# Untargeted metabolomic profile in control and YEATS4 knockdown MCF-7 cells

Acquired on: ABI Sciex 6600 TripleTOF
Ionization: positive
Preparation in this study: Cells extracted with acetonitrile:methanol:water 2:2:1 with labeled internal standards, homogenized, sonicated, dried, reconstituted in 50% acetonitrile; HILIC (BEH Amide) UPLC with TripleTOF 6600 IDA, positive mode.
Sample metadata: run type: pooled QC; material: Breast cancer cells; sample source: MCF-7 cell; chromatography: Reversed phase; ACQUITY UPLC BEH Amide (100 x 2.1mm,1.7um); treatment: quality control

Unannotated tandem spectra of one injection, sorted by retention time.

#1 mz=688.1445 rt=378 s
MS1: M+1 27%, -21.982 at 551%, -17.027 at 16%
232.088 (rel. 18) | 250.101 (rel. 65) | 341.062 (rel. 23) | 368.041 (rel. 27) | 370.071 (rel. 18) | 422.010 (rel. 18) | 536.056 (rel. 31) | 671.122 (rel. 79) | 675.125 (rel. 28) | 688.147 (rel. 100)

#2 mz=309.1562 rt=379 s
58.997 (rel. 11) | 76.024 (rel. 100) | 77.027 (rel. 19) | 84.048 (rel. 33) | 85.051 (rel. 15) | 116.021 (rel. 15) | 117.024 (rel. 10) | 130.055 (rel. 11) | 162.029 (rel. 21) | 163.033 (rel. 17)

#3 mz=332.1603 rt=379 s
76.023 (rel. 100) | 77.026 (rel. 32) | 84.047 (rel. 28) | 85.051 (rel. 16) | 104.112 (rel. 49) | 116.020 (rel. 23) | 130.055 (rel. 20) | 143.043 (rel. 17) | 162.029 (rel. 40) | 163.025 (rel. 18)

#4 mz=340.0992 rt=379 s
84.047 (rel. 37) | 85.041 (rel. 49) | 100.914 (rel. 25) | 104.108 (rel. 49) | 107.989 (rel. 25) | 130.055 (rel. 49) | 131.050 (rel. 100) | 155.093 (rel. 37) | 181.066 (rel. 49) | 182.064 (rel. 37)

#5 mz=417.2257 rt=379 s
46.066 (rel. 12) | 70.065 (rel. 12) | 88.042 (rel. 4) | 115.092 (rel. 5) | 116.073 (rel. 6) | 158.098 (rel. 8) | 203.156 (rel. 34) | 215.078 (rel. 4) | 273.129 (rel. 8) | 417.225 (rel. 100)

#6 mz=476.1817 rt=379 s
85.028 (rel. 10) | 88.042 (rel. 27) | 91.042 (rel. 10) | 116.036 (rel. 13) | 127.043 (rel. 8) | 134.050 (rel. 100) | 145.053 (rel. 30) | 163.067 (rel. 55) | 203.158 (rel. 10) | 417.225 (rel. 16)

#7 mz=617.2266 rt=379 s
134.052 (rel. 4) | 163.065 (rel. 5) | 179.056 (rel. 40) | 180.059 (rel. 4) | 181.053 (rel. 25) | 233.067 (rel. 9) | 235.067 (rel. 5) | 308.103 (rel. 100) | 309.111 (rel. 31) | 310.102 (rel. 80)

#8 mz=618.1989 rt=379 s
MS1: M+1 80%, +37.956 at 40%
76.023 (rel. 11) | 162.027 (rel. 21) | 179.056 (rel. 41) | 180.055 (rel. 21) | 181.053 (rel. 21) | 234.072 (rel. 16) | 308.103 (rel. 100) | 309.103 (rel. 61) | 310.105 (rel. 100) | 311.108 (rel. 36)

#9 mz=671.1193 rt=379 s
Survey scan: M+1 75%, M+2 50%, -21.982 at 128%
174.875 (rel. 20) | 179.056 (rel. 20) | 308.111 (rel. 100) | 310.117 (rel. 40) | 364.026 (rel. 60) | 415.235 (rel. 40) | 468.252 (rel. 40) | 503.263 (rel. 40) | 559.260 (rel. 40) | 618.287 (rel. 40)

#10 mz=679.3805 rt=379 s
90.017 (rel. 4) | 136.067 (rel. 4) | 223.239 (rel. 4) | 262.076 (rel. 4) | 284.701 (rel. 4) | 296.338 (rel. 4) | 372.030 (rel. 12) | 524.087 (rel. 8) | 671.346 (rel. 8) | 679.385 (rel. 100)

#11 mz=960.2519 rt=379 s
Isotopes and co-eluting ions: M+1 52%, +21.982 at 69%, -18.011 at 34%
54.961 (rel. 4) | 133.153 (rel. 4) | 222.866 (rel. 4) | 261.082 (rel. 4) | 308.106 (rel. 7) | 312.796 (rel. 4) | 315.908 (rel. 4) | 409.300 (rel. 7) | 653.148 (rel. 100) | 679.385 (rel. 11)

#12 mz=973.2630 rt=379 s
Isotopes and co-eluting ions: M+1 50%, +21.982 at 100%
51.956 (rel. 8) | 64.002 (rel. 8) | 94.925 (rel. 8) | 136.070 (rel. 8) | 178.098 (rel. 8) | 219.201 (rel. 8) | 260.871 (rel. 8) | 649.124 (rel. 23) | 653.155 (rel. 23) | 666.160 (rel. 100)

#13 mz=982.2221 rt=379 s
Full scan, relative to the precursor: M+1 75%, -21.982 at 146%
51.967 (rel. 4) | 54.978 (rel. 4) | 87.892 (rel. 4) | 168.876 (rel. 4) | 199.912 (rel. 4) | 255.915 (rel. 4) | 272.256 (rel. 4) | 666.182 (rel. 8) | 675.128 (rel. 100) | 910.520 (rel. 8)

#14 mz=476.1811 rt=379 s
74.028 (rel. 9) | 85.030 (rel. 7) | 88.046 (rel. 12) | 91.045 (rel. 9) | 116.041 (rel. 11) | 127.048 (rel. 4) | 134.052 (rel. 100) | 145.057 (rel. 17) | 148.068 (rel. 4) | 163.067 (rel. 36)

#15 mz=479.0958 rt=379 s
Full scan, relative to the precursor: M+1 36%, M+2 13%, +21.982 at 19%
88.041 (rel. 2) | 116.033 (rel. 2) | 163.067 (rel. 4) | 217.011 (rel. 4) | 235.112 (rel. 5) | 267.063 (rel. 4) | 302.058 (rel. 5) | 328.047 (rel. 4) | 346.055 (rel. 100) | 364.063 (rel. 5)

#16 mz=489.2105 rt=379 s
84.047 (rel. 7) | 86.100 (rel. 4) | 102.058 (rel. 5) | 130.051 (rel. 28) | 147.080 (rel. 100) | 200.144 (rel. 4) | 243.142 (rel. 4) | 346.047 (rel. 15) | 350.861 (rel. 4) | 479.203 (rel. 4)

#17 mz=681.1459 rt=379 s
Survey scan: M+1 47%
156.962 (rel. 2) | 330.089 (rel. 3) | 362.440 (rel. 2) | 374.053 (rel. 100) | 471.576 (rel. 2) | 535.532 (rel. 2) | 542.331 (rel. 2) | 566.368 (rel. 2) | 608.396 (rel. 2) | 664.482 (rel. 3)

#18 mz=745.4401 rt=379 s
244.171 (rel. 4) | 361.176 (rel. 1) | 374.044 (rel. 1) | 389.187 (rel. 1) | 456.341 (rel. 1) | 502.264 (rel. 1) | 745.443 (rel. 100)

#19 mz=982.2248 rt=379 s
330.076 (rel. 8) | 389.154 (rel. 4) | 391.289 (rel. 4) | 673.106 (rel. 4) | 675.131 (rel. 100) | 676.121 (rel. 4) | 678.674 (rel. 4) | 745.431 (rel. 80) | 954.909 (rel. 4) | 982.219 (rel. 10)

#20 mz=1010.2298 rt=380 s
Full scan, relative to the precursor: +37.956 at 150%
183.133 (rel. 7) | 188.889 (rel. 7) | 192.976 (rel. 7) | 197.074 (rel. 7) | 203.944 (rel. 7) | 675.135 (rel. 35) | 701.106 (rel. 14) | 703.128 (rel. 100) | 1005.006 (rel. 14) | 1010.234 (rel. 14)

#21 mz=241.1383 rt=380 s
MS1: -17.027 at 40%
42.044 (rel. 6) | 58.068 (rel. 12) | 70.067 (rel. 12) | 71.956 (rel. 12) | 84.082 (rel. 12) | 98.979 (rel. 100) | 109.082 (rel. 18) | 124.094 (rel. 73) | 136.093 (rel. 24) | 170.102 (rel. 18)

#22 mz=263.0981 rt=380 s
84.047 (rel. 52) | 95.062 (rel. 31) | 98.025 (rel. 21) | 98.979 (rel. 21) | 102.059 (rel. 21) | 112.088 (rel. 21) | 130.052 (rel. 42) | 136.039 (rel. 100) | 154.057 (rel. 42) | 164.037 (rel. 42)

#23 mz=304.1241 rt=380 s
60.045 (rel. 7) | 83.062 (rel. 6) | 84.046 (rel. 100) | 101.076 (rel. 4) | 126.058 (rel. 7) | 129.071 (rel. 4) | 130.061 (rel. 4) | 143.085 (rel. 9) | 156.071 (rel. 7) | 171.079 (rel. 7)

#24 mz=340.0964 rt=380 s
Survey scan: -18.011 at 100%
84.048 (rel. 80) | 87.059 (rel. 40) | 97.033 (rel. 40) | 104.111 (rel. 40) | 110.063 (rel. 40) | 130.052 (rel. 100) | 131.046 (rel. 100) | 155.086 (rel. 60) | 181.068 (rel. 60) | 193.033 (rel. 60)

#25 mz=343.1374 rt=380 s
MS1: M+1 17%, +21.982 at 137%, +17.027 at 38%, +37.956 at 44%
61.029 (rel. 33) | 70.067 (rel. 22) | 73.030 (rel. 22) | 85.029 (rel. 55) | 91.042 (rel. 100) | 109.032 (rel. 22) | 127.045 (rel. 44) | 145.053 (rel. 33) | 150.103 (rel. 22) | 163.070 (rel. 22)

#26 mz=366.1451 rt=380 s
59.061 (rel. 30) | 73.013 (rel. 13) | 84.048 (rel. 18) | 99.028 (rel. 18) | 117.041 (rel. 81) | 130.053 (rel. 100) | 134.070 (rel. 18) | 179.054 (rel. 18) | 202.060 (rel. 37) | 220.070 (rel. 83)

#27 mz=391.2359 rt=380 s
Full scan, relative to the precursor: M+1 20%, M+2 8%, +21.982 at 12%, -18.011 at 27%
74.062 (rel. 100) | 84.083 (rel. 34) | 129.105 (rel. 34) | 130.088 (rel. 34) | 147.117 (rel. 74) | 149.026 (rel. 63) | 199.122 (rel. 20) | 248.166 (rel. 64) | 366.129 (rel. 27) | 373.211 (rel. 27)

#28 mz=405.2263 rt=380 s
70.067 (rel. 39) | 74.062 (rel. 17) | 112.089 (rel. 10) | 158.098 (rel. 22) | 175.126 (rel. 37) | 179.050 (rel. 11) | 213.098 (rel. 12) | 259.151 (rel. 29) | 387.211 (rel. 17) | 405.225 (rel. 100)

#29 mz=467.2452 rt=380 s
70.067 (rel. 27) | 110.073 (rel. 54) | 115.088 (rel. 27) | 116.076 (rel. 27) | 158.102 (rel. 27) | 209.153 (rel. 67) | 237.145 (rel. 67) | 259.149 (rel. 40) | 352.168 (rel. 40) | 405.216 (rel. 100)

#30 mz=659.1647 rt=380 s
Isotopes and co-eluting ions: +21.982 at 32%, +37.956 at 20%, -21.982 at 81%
223.015 (rel. 3) | 330.087 (rel. 6) | 352.065 (rel. 100) | 530.095 (rel. 3)

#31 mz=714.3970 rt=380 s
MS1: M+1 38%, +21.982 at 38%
76.884 (rel. 5) | 330.100 (rel. 5) | 340.206 (rel. 8) | 352.068 (rel. 20) | 454.260 (rel. 8) | 472.306 (rel. 5) | 504.245 (rel. 5) | 550.307 (rel. 5) | 567.329 (rel. 18) | 714.398 (rel. 100)

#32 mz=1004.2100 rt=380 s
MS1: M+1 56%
66.022 (rel. 10) | 199.007 (rel. 5) | 202.227 (rel. 5) | 211.266 (rel. 5) | 217.824 (rel. 5) | 330.087 (rel. 10) | 346.055 (rel. 10) | 697.127 (rel. 100) | 714.387 (rel. 32) | 715.232 (rel. 10)

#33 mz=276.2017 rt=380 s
60.059 (rel. 19) | 70.068 (rel. 64) | 74.065 (rel. 19) | 84.046 (rel. 38) | 100.078 (rel. 48) | 102.095 (rel. 38) | 114.060 (rel. 19) | 146.088 (rel. 100) | 158.093 (rel. 38) | 175.123 (rel. 48)

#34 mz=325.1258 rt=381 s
61.029 (rel. 25) | 70.063 (rel. 25) | 73.031 (rel. 25) | 85.032 (rel. 50) | 91.042 (rel. 100) | 130.055 (rel. 50) | 131.044 (rel. 50) | 138.060 (rel. 75) | 179.039 (rel. 100) | 298.820 (rel. 50)

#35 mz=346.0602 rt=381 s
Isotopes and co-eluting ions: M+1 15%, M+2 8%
70.067 (rel. 100) | 98.985 (rel. 44) | 148.068 (rel. 13) | 171.118 (rel. 22) | 173.011 (rel. 13) | 174.996 (rel. 13) | 217.005 (rel. 18) | 227.027 (rel. 31) | 245.123 (rel. 18) | 249.117 (rel. 18)

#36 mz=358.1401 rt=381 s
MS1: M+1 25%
60.084 (rel. 4) | 70.066 (rel. 4) | 86.100 (rel. 22) | 90.990 (rel. 4) | 101.024 (rel. 6) | 104.109 (rel. 86) | 125.000 (rel. 8) | 175.061 (rel. 4) | 184.080 (rel. 100) | 358.143 (rel. 8)

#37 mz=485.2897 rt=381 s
61.029 (rel. 14) | 85.029 (rel. 23) | 91.042 (rel. 18) | 127.043 (rel. 18) | 145.055 (rel. 23) | 240.143 (rel. 25) | 246.154 (rel. 23) | 339.214 (rel. 34) | 352.065 (rel. 18) | 485.292 (rel. 100)

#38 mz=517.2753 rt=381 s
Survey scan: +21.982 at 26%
126.065 (rel. 11) | 171.119 (rel. 16) | 186.079 (rel. 11) | 199.110 (rel. 54) | 204.098 (rel. 11) | 213.137 (rel. 21) | 268.999 (rel. 11) | 270.162 (rel. 11) | 314.180 (rel. 100) | 384.009 (rel. 11)

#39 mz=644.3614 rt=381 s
46.990 (rel. 13) | 53.916 (rel. 13) | 66.921 (rel. 13) | 171.079 (rel. 26) | 296.193 (rel. 26) | 302.158 (rel. 26) | 308.104 (rel. 40) | 314.194 (rel. 26) | 377.232 (rel. 26) | 644.354 (rel. 100)

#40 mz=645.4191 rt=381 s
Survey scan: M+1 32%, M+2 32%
55.050 (rel. 6) | 63.059 (rel. 6) | 133.061 (rel. 12) | 147.080 (rel. 12) | 199.118 (rel. 12) | 454.920 (rel. 12) | 464.432 (rel. 12) | 499.346 (rel. 12) | 627.280 (rel. 12) | 645.421 (rel. 100)

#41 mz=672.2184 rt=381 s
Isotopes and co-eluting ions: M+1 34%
189.788 (rel. 3) | 201.030 (rel. 3) | 260.751 (rel. 3) | 312.068 (rel. 5) | 330.084 (rel. 100) | 365.124 (rel. 10) | 469.257 (rel. 5) | 504.308 (rel. 5) | 552.158 (rel. 5) | 645.428 (rel. 8)

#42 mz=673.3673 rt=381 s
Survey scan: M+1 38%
81.945 (rel. 11) | 127.089 (rel. 11) | 237.095 (rel. 21) | 330.090 (rel. 52) | 331.084 (rel. 53) | 351.219 (rel. 21) | 365.124 (rel. 21) | 366.024 (rel. 21) | 371.191 (rel. 21) | 470.277 (rel. 100)

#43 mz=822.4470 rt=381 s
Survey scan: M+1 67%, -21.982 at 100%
107.998 (rel. 10) | 161.211 (rel. 10) | 212.016 (rel. 10) | 217.822 (rel. 10) | 305.165 (rel. 21) | 330.084 (rel. 21) | 470.289 (rel. 31) | 673.391 (rel. 21) | 675.110 (rel. 21) | 822.458 (rel. 100)

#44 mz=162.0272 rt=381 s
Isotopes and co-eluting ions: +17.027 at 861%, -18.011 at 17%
43.020 (rel. 38) | 45.060 (rel. 7) | 57.037 (rel. 15) | 58.065 (rel. 15) | 59.077 (rel. 7) | 60.083 (rel. 100) | 78.986 (rel. 7) | 85.032 (rel. 86) | 102.096 (rel. 33) | 103.044 (rel. 52)

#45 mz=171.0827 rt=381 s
57.055 (rel. 15) | 60.059 (rel. 15) | 83.067 (rel. 30) | 84.066 (rel. 38) | 96.074 (rel. 30) | 97.074 (rel. 77) | 98.081 (rel. 38) | 110.084 (rel. 30) | 124.089 (rel. 23) | 125.091 (rel. 100)

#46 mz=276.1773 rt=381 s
60.057 (rel. 21) | 70.068 (rel. 81) | 74.064 (rel. 49) | 84.047 (rel. 21) | 100.081 (rel. 62) | 102.095 (rel. 26) | 116.074 (rel. 55) | 146.086 (rel. 49) | 158.100 (rel. 46) | 175.125 (rel. 100)

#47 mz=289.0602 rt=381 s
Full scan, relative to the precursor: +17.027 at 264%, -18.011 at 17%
70.067 (rel. 12) | 110.076 (rel. 12) | 111.077 (rel. 30) | 112.025 (rel. 36) | 140.018 (rel. 24) | 156.088 (rel. 18) | 158.036 (rel. 18) | 186.028 (rel. 100) | 215.055 (rel. 18) | 243.057 (rel. 30)

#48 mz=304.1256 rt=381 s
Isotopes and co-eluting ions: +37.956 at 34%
60.045 (rel. 7) | 83.062 (rel. 4) | 84.046 (rel. 100) | 101.076 (rel. 5) | 126.057 (rel. 6) | 129.071 (rel. 5) | 143.085 (rel. 11) | 171.079 (rel. 4) | 181.066 (rel. 5) | 227.076 (rel. 5)

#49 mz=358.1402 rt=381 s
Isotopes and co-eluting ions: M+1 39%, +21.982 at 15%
76.024 (rel. 100) | 84.047 (rel. 46) | 104.108 (rel. 20) | 116.020 (rel. 25) | 130.053 (rel. 18) | 142.035 (rel. 8) | 144.016 (rel. 14) | 162.028 (rel. 49) | 179.052 (rel. 9) | 184.078 (rel. 26)

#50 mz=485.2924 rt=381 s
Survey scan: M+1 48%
129.105 (rel. 7) | 133.048 (rel. 7) | 147.081 (rel. 9) | 240.145 (rel. 14) | 246.160 (rel. 9) | 321.216 (rel. 7) | 339.214 (rel. 19) | 352.052 (rel. 9) | 365.126 (rel. 100) | 485.289 (rel. 23)

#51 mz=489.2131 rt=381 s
72.084 (rel. 4) | 74.917 (rel. 4) | 84.046 (rel. 8) | 103.859 (rel. 4) | 130.055 (rel. 100) | 147.076 (rel. 77) | 339.221 (rel. 8) | 352.049 (rel. 11) | 471.271 (rel. 8) | 485.203 (rel. 8)

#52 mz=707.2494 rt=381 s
53.076 (rel. 3) | 84.044 (rel. 3) | 84.964 (rel. 3) | 86.099 (rel. 3) | 130.058 (rel. 3) | 147.083 (rel. 7) | 364.005 (rel. 7) | 365.126 (rel. 100) | 400.062 (rel. 7) | 700.258 (rel. 7)

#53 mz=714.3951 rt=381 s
70.070 (rel. 6) | 340.200 (rel. 6) | 365.118 (rel. 11) | 405.233 (rel. 6) | 454.251 (rel. 11) | 567.329 (rel. 9) | 618.267 (rel. 6) | 652.413 (rel. 6) | 707.077 (rel. 6) | 714.394 (rel. 100)

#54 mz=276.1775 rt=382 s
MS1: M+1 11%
60.057 (rel. 28) | 70.067 (rel. 69) | 74.062 (rel. 65) | 100.078 (rel. 20) | 115.092 (rel. 21) | 116.073 (rel. 50) | 146.084 (rel. 28) | 158.096 (rel. 40) | 175.123 (rel. 100) | 232.146 (rel. 13)

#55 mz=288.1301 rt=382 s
70.066 (rel. 12) | 72.084 (rel. 4) | 95.063 (rel. 6) | 104.110 (rel. 6) | 110.073 (rel. 100) | 156.083 (rel. 87) | 173.096 (rel. 8) | 175.125 (rel. 6) | 184.085 (rel. 6) | 185.044 (rel. 19)

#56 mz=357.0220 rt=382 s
70.067 (rel. 31) | 124.078 (rel. 31) | 143.085 (rel. 65) | 160.066 (rel. 80) | 201.092 (rel. 41) | 229.160 (rel. 51) | 247.105 (rel. 100) | 296.999 (rel. 85) | 311.014 (rel. 62) | 357.027 (rel. 76)

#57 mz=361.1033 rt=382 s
70.067 (rel. 95) | 85.030 (rel. 24) | 100.056 (rel. 25) | 112.089 (rel. 60) | 115.088 (rel. 27) | 116.076 (rel. 50) | 158.095 (rel. 79) | 175.123 (rel. 100) | 215.121 (rel. 66) | 343.193 (rel. 29)

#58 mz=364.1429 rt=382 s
84.044 (rel. 54) | 130.050 (rel. 71) | 171.079 (rel. 71) | 175.119 (rel. 71) | 177.036 (rel. 54) | 215.126 (rel. 54) | 243.055 (rel. 54) | 305.092 (rel. 71) | 361.184 (rel. 100) | 364.142 (rel. 54)

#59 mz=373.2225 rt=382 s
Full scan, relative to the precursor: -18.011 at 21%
60.047 (rel. 9) | 70.067 (rel. 9) | 84.081 (rel. 18) | 86.098 (rel. 6) | 102.059 (rel. 6) | 116.073 (rel. 15) | 129.105 (rel. 100) | 181.108 (rel. 6) | 198.086 (rel. 15) | 240.143 (rel. 9)

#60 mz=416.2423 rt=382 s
101.075 (rel. 19) | 112.088 (rel. 5) | 116.071 (rel. 21) | 175.126 (rel. 22) | 242.120 (rel. 7) | 252.103 (rel. 7) | 268.158 (rel. 7) | 269.137 (rel. 15) | 286.162 (rel. 16) | 416.247 (rel. 100)
